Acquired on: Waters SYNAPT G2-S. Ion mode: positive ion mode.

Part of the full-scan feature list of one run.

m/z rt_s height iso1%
277.101 267 1.7e2 -
763.243 270 3.4e2 -
429.245 270 3.3e2 -
984.300 270 2.8e2 -
504.116 272 3.5e2 -
259.279 272 3.2e2 -
773.260 272 2.4e2 -
634.466 272 2.3e2 -
712.233 272 1.6e2 -
779.170 274 3.5e2 -
330.228 274 2.0e2 -
853.195 276 2.8e2 -
318.277 276 2.6e2 -
120.975 276 2.4e2 -
519.151 276 2.3e2 -
560.894 276 2.3e2 -
928.223 276 2.2e2 -
204.220 276 1.6e2 -
517.257 278 3.6e2 -
166.079 278 1.9e2 -
332.455 278 1.7e2 -
257.234 278 1.6e2 -
103.948 281 2.6e2 -
181.102 281 2.0e2 -
332.754 283 3.5e2 -
501.289 283 3.0e2 -
332.974 283 2.8e2 -
772.258 283 2.6e2 -
663.470 283 2.6e2 -
357.070 283 2.2e2 -
1132.374 283 1.9e2 -
711.230 285 2.9e2 -
474.469 285 1.9e2 -
763.234 287 3.5e2 -
233.068 287 2.3e2 -
332.922 287 2.2e2 -
408.368 287 2.0e2 -
503.115 289 3.6e2 -
211.140 289 2.5e2 -
318.315 289 2.5e2 -
